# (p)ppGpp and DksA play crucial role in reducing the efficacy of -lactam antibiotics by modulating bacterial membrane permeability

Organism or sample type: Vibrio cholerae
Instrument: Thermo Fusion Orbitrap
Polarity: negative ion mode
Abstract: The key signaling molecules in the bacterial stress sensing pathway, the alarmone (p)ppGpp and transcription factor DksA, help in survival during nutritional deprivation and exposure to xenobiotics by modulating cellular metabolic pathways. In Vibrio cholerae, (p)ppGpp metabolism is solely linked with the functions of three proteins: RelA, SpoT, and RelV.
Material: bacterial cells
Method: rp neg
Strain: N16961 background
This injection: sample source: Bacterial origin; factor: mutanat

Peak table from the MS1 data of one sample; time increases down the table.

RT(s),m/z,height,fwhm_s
200,117.0192,3.4e4,21
200,146.9233,2.3e4,85
200,90.9927,1.6e4,42
200,223.9021,4.6e3,57
200,169.0869,4.0e3,35
200,343.9062,3.9e3,50
200,159.9862,3.2e3,37
200,155.0349,2.5e3,23
201,91.0144,1.4e4,19
201,125.0355,4.7e3,16
201,511.8531,4.2e3,50
201,296.9475,2.4e3,12
203,213.8732,7.0e3,81
203,246.8646,6.7e3,34
203,393.8500,4.4e3,27
203,286.9084,4.2e3,85
203,514.8935,4.1e3,39
203,118.9323,3.0e3,39
203,322.8871,2.4e3,18
205,344.1466,5.4e3,9
205,127.0016,3.0e3,30
205,156.0665,2.6e3,12
207,82.9717,3.6e4,27
207,257.0781,2.8e4,9
207,209.9491,1.7e4,83
207,375.8781,1.5e4,74
207,209.9190,9.9e3,99
207,203.8444,7.1e3,46
207,163.9287,6.2e3,69
207,173.5506,6.2e3,12
207,343.8674,5.9e3,85
207,169.0141,5.4e3,9
207,204.9246,4.8e3,27
207,214.8926,4.2e3,35
207,91.2347,4.2e3,14
207,300.9024,4.1e3,16
208,303.9137,3.4e4,99
208,121.9439,1.8e4,99
208,332.1466,8.3e3,7
208,452.9231,6.9e3,37
208,401.9257,6.2e3,39
208,102.9333,5.5e3,57
208,384.8624,4.7e3,34
208,367.9067,4.7e3,23
208,232.9148,4.5e3,94
210,335.8911,2.0e4,99
210,657.1337,1.1e4,16
210,443.8656,9.4e3,64
210,302.8990,6.4e3,50
210,165.8438,5.6e3,42
210,469.9133,4.6e3,51
210,391.8879,4.4e3,19
212,158.8466,4.8e3,96
212,492.8058,4.7e3,76
212,652.0820,4.5e3,9
212,141.0192,4.0e3,16
212,268.8478,2.6e3,23
214,350.0720,3.0e4,7
214,345.0803,1.9e4,7
214,258.1462,1.8e4,7
214,367.0622,1.4e4,7
214,326.9036,1.2e4,67
214,170.0458,1.1e4,7
214,90.9955,9.9e3,65
214,340.0431,4.9e3,7
214,174.8871,4.7e3,11
214,226.9004,3.7e3,19
214,325.9064,3.5e3,42
214,303.8964,3.2e3,25
214,128.8779,3.0e3,30
215,188.0564,1.7e4,9
215,227.0674,1.6e4,7
215,157.0117,1.0e4,62
215,421.8837,7.1e3,71
215,91.2348,6.2e3,18
215,170.9442,5.8e3,35
215,350.9285,5.1e3,32
215,365.8891,4.7e3,34
215,156.8947,4.4e3,27
215,360.8575,3.2e3,23
215,159.8600,3.1e3,44
215,222.8424,3.0e3,58
215,244.8847,2.9e3,19
215,311.9437,2.7e3,14
215,437.8488,2.7e3,19
217,689.0879,2.8e4,18
217,273.0730,2.3e4,7
217,316.9481,2.2e4,83
217,678.0959,2.1e4,28
217,749.1328,1.1e4,12
217,163.8973,1.0e4,103
217,378.9186,9.6e3,55
217,232.9351,5.8e3,58
217,403.8787,5.1e3,80
217,362.9410,4.9e3,48
217,126.8808,4.8e3,94
217,160.8926,3.8e3,28
217,308.9164,3.6e3,11
217,274.8590,3.0e3,30
219,371.9012,2.6e4,87
219,226.9661,1.7e4,99
219,119.9074,8.0e3,113
219,439.8887,7.8e3,81
219,323.9095,6.9e3,46
219,302.1359,5.5e3,7
219,456.8789,4.8e3,58
219,357.8731,4.7e3,30
219,507.8761,4.6e3,41
221,298.0699,1.5e4,7
221,192.0336,1.2e4,7
221,271.0098,7.5e3,16
221,387.1147,6.1e3,32
221,370.8864,5.5e3,81
221,243.9562,5.5e3,94
221,411.8813,5.2e3,90
221,73.0293,4.2e3,11
221,165.8943,4.1e3,76
221,264.9347,4.0e3,34
221,520.9106,3.3e3,34
223,400.0799,3.2e4,7
223,98.0245,9.1e3,103
223,689.1051,7.8e3,7
223,428.9962,6.7e3,19
223,192.9589,5.4e3,30
223,240.9289,5.0e3,57
223,155.0712,3.4e3,16
223,174.8285,3.2e3,27
223,146.9340,2.9e3,18
224,116.0351,2.9e4,376
224,238.9317,1.1e4,46
224,92.0076,1.1e4,104
224,486.0803,1.1e4,16
224,148.0614,6.8e3,290
224,181.9174,5.6e3,67
224,178.9489,5.6e3,78
224,297.8618,4.7e3,30
224,155.8655,4.7e3,48
224,257.9191,3.5e3,14
224,159.9817,2.7e3,12
224,232.9445,2.7e3,16
226,183.0274,1.5e4,7
226,394.8911,1.0e4,46
226,306.0767,7.2e3,18
226,136.8628,6.6e3,7
226,195.8552,4.7e3,69
226,247.8849,4.5e3,21
226,346.0560,3.9e3,34
226,161.8756,3.6e3,23
226,186.9340,3.5e3,46
226,141.0555,3.5e3,18
226,182.9193,3.2e3,12
226,517.0099,3.2e3,12
226,113.9261,3.0e3,11
226,159.9862,3.0e3,18
226,106.9435,2.7e3,18
226,191.9313,2.7e3,18
228,82.9717,3.7e4,71
228,662.2169,2.7e4,7
228,466.0522,1.6e4,11
228,546.6087,1.4e4,11
228,217.1195,1.0e4,11
228,384.9356,9.3e3,58
228,91.2349,7.9e3,18
228,208.9366,7.9e3,42
228,143.8650,6.1e3,14
228,446.9061,5.3e3,55
228,94.9948,4.1e3,21
230,242.9437,3.7e4,97
230,275.9063,8.4e3,62
230,197.8522,6.8e3,18
230,238.1086,6.1e3,30
230,543.6004,5.5e3,7
230,193.0353,4.9e3,74
230,664.1180,4.1e3,9
230,114.0195,3.9e3,19
231,178.0873,6.8e3,32
231,257.9549,3.9e3,18
233,288.1566,8.7e3,7
235,397.0316,3.1e4,5
235,383.0426,2.0e4,5
235,461.9785,1.7e4,5
235,593.1561,1.5e4,9
237,931.0874,9.7e3,14
238,435.0495,1.3e4,7
238,486.0469,1.1e4,7
238,303.0661,1.0e4,9
238,385.1076,7.5e3,9
240,200.0565,2.2e4,7
240,630.1170,1.6e4,11
240,376.0803,7.6e3,7
240,327.8594,6.7e3,71
240,449.5752,5.9e3,16
240,90.7736,4.6e3,11
240,193.0353,4.6e3,186
242,217.8656,3.0e4,21
242,465.0398,2.5e4,14
242,900.1579,1.5e4,21
242,420.8413,7.0e3,67
242,325.9012,6.4e3,50
242,365.8839,6.2e3,34
